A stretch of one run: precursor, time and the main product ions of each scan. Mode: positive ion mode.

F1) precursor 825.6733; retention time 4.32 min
Vs (>70%)	825.6746, 541.3962
S (30-70%)	808.6495
W (<10%)	291.2227, 233.1728, 175.1330

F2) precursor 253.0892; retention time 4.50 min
Vs (>70%)	195.0358, 116.9684
S (30-70%)	59.0627
M (10-30%)	253.0865
W (<10%)	134.9780

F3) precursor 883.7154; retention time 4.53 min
Vs (>70%)	883.7219, 599.4338
S (30-70%)	866.6859
W (<10%)	349.2631, 233.1742, 175.1334

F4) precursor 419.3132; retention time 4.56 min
Vs (>70%)	360.3242
S (30-70%)	419.3114, 149.0228
M (10-30%)	361.3424, 85.1033, 71.0876
W (<10%)	314.9976, 314.9875, 293.1740, 275.1640, 195.0345, 127.1454, 57.0734

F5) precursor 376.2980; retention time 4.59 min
Vs (>70%)	341.3036
S (30-70%)	359.3156
M (10-30%)	374.2776, 267.2682
W (<10%)	358.1754, 285.2733, 57.0723

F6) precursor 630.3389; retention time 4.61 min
Vs (>70%)	570.3149
S (30-70%)	630.3370
M (10-30%)	293.0016, 232.9841
W (<10%)	373.1042, 371.1052, 357.0663

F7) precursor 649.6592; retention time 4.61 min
Vs (>70%)	338.3424, 312.3287
S (30-70%)	649.6622
W (<10%)	321.3178, 185.0800

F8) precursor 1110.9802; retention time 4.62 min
Vs (>70%)	773.6431, 436.3091
S (30-70%)	1110.9775

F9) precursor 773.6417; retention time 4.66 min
Vs (>70%)	773.6388, 436.3094
M (10-30%)	376.2879
W (<10%)	419.3164, 184.0738

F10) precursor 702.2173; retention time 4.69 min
Vs (>70%)	702.2123
S (30-70%)	445.1186, 429.0884, 371.1013, 355.0693
M (10-30%)	667.1748, 341.0176, 281.0508, 266.9999, 223.0630
W (<10%)	651.1426, 519.1369, 315.0957, 297.0825, 207.0296, 149.0470

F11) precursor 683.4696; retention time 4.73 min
Vs (>70%)	683.4634
M (10-30%)	623.3101
W (<10%)	623.3482, 623.2311, 622.3207, 621.3054, 585.4474, 567.2532, 545.2734, 511.1855, 510.1969, 509.1876, 494.3903, 371.0626, 346.3569, 344.3466, 217.0101, 59.0621

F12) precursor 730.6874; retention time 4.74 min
Vs (>70%)	393.3558
S (30-70%)	730.6829
M (10-30%)	344.3497

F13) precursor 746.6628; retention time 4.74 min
Vs (>70%)	409.3288
S (30-70%)	360.3239
M (10-30%)	746.6602

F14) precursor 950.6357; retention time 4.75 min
Vs (>70%)	950.6327
M (10-30%)	821.4783, 765.4163, 709.3542
W (<10%)	915.5892, 897.5944, 877.5450, 859.5320, 841.5194, 803.4715, 747.4067, 691.3459, 655.4160, 638.3406, 621.3113, 599.3569, 583.3632, 543.2961, 527.3000, 471.2419, 415.1747, 259.1695

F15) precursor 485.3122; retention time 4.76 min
Vs (>70%)	485.3171, 351.2572
M (10-30%)	425.2991, 369.2681

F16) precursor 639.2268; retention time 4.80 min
Vs (>70%)	622.3094
S (30-70%)	566.2480, 510.1864
M (10-30%)	621.3088, 565.2469, 509.1836, 454.1254, 336.1805
W (<10%)	623.9470, 453.1219, 335.1774, 280.1183, 279.1148, 272.2097, 271.2063, 224.0555, 223.0525

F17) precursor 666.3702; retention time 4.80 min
Vs (>70%)	666.3671, 621.3084
M (10-30%)	509.1857
W (<10%)	565.2501

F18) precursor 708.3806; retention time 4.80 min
Vs (>70%)	708.3780
M (10-30%)	621.3105, 88.0773
W (<10%)	706.1041, 565.2401, 509.1865

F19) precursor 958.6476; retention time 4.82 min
Vs (>70%)	621.3088
S (30-70%)	958.6409
M (10-30%)	565.2460
W (<10%)	509.1844

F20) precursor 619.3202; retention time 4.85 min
Vs (>70%)	619.3189
S (30-70%)	241.0345
M (10-30%)	559.2458, 195.0357

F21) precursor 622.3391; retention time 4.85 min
Vs (>70%)	566.2501, 510.1883
S (30-70%)	509.1853
M (10-30%)	565.2455, 454.1263, 453.1217, 336.1805, 335.1783, 280.1183, 279.1154, 272.2098, 223.0522
W (<10%)	434.1584, 433.1538, 398.0642, 397.0604, 271.2055, 224.0556, 215.1442

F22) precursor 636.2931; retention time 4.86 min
Vs (>70%)	622.3177, 510.2166, 398.0728
S (30-70%)	621.3090, 454.1273, 451.4305, 442.2970
M (10-30%)	566.2817, 509.1836, 280.1266, 224.0544, 223.0573, 195.1973
W (<10%)	583.0334

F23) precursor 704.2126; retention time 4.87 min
Vs (>70%)	644.2936
S (30-70%)	704.2064
M (10-30%)	643.2903, 621.3078, 509.1826, 373.1004, 357.0642, 355.0707
W (<10%)	669.1740, 453.1220, 447.1197, 446.1183, 431.0873, 429.0848, 397.0627, 371.0997, 356.0693, 343.0152, 341.0154, 279.1152, 223.0548

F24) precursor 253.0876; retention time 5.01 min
Vs (>70%)	195.0364, 116.9686
S (30-70%)	59.0632
M (10-30%)	253.0894
W (<10%)	134.9796

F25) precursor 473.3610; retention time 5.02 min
Vs (>70%)	195.0357
S (30-70%)	455.3540, 279.0934, 237.0818
M (10-30%)	381.3226, 116.9680, 59.0623
W (<10%)	413.2616, 390.9738, 217.0264, 152.9877

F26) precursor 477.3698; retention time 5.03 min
Vs (>70%)	477.3636, 59.0626
W (<10%)	460.2920, 195.0400

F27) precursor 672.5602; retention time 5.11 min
Vs (>70%)	672.5533
M (10-30%)	655.4427, 432.3086
W (<10%)	655.4756, 637.5544, 619.5437, 573.4287, 573.2432, 573.2239, 555.4142, 555.3972, 521.3674, 503.3784, 478.3112, 459.2762, 448.3028, 443.3691, 442.3224, 414.2954, 396.2869, 387.2997, 386.3019, 353.2504, 335.2329, 317.2320, 294.1398, 271.2153, 253.0813, 240.2481, 239.2331, 195.0354, 133.0833, 119.0846

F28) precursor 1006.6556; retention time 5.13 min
Vs (>70%)	1006.6613
M (10-30%)	944.4619, 821.4481, 765.3848, 709.3253, 623.5035
W (<10%)	989.5959, 946.4791, 944.4877, 944.4247, 943.4568, 859.4569, 803.4269, 782.4213, 747.3999, 747.3679, 731.4269, 691.3045, 675.3403, 653.2807, 653.2612, 637.3833, 635.2543, 635.2313, 623.5312, 599.3301, 599.2965, 543.2835, 487.1899, 469.1859, 458.4180, 415.1706, 377.1960, 365.9516, 321.1333, 259.1674

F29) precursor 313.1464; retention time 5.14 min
Vs (>70%)	149.0235, 91.0559
S (30-70%)	313.1468, 205.0820, 118.0865
M (10-30%)	296.1963, 119.0913, 59.0652
W (<10%)	296.2187, 256.1664, 239.0672, 60.0820

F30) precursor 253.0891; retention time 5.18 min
Vs (>70%)	195.0368
S (30-70%)	116.9683, 59.0630
W (<10%)	253.0902, 134.9785

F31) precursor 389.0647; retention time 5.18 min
Vs (>70%)	195.0362
M (10-30%)	371.0534, 116.9683
W (<10%)	389.0658, 134.9787

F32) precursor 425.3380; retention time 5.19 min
Vs (>70%)	425.3426
S (30-70%)	59.0630
W (<10%)	366.3718, 365.3268, 304.9651, 284.3045, 195.0304, 125.1066, 88.0788, 60.0624

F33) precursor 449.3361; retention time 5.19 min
Vs (>70%)	59.0620
S (30-70%)	449.3349, 431.0121, 388.9748, 255.0021, 195.0363, 116.9702
M (10-30%)	431.0356, 330.9466
W (<10%)	390.9703, 368.3353, 302.8565, 255.1137

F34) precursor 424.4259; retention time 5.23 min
Vs (>70%)	424.4225, 59.0628
M (10-30%)	239.1508, 59.0709
W (<10%)	407.3447, 407.3265, 389.2419, 325.2820, 279.1617, 203.1104, 195.0376, 149.0215, 133.0954

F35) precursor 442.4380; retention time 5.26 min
Vs (>70%)	442.4363, 59.0625
M (10-30%)	407.2510
W (<10%)	425.3196

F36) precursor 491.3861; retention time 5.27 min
Vs (>70%)	491.3831
S (30-70%)	59.0631
W (<10%)	435.2371, 310.8949, 195.0398, 100.1134

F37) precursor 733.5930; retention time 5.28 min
Vs (>70%)	675.5434, 184.0716
S (30-70%)	733.5986
W (<10%)	592.4962, 195.0388, 59.0642

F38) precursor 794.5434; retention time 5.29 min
Vs (>70%)	696.5791
M (10-30%)	714.5810, 534.5232, 516.5179, 264.2692
W (<10%)	759.3647, 697.5211, 690.3940, 552.5261, 446.9943

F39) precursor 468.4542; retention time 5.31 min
Vs (>70%)	468.4504, 59.0618
M (10-30%)	451.3861, 451.3538, 283.1819, 180.1765
W (<10%)	380.3922, 283.1680, 156.1159, 149.0307, 133.0919, 127.1123, 113.0639, 89.0610

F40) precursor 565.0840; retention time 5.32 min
Vs (>70%)	371.0537
M (10-30%)	329.0058, 195.0345
W (<10%)	565.0822, 353.0450

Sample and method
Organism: Mus musculus
Genotype: wild type
Time: 36 weeks of age
Method: QTOF positive mode
Treatment: high-fat diet (54% kcal lard)
Material: sciatic nerve
Strain: BTBR
Dataset: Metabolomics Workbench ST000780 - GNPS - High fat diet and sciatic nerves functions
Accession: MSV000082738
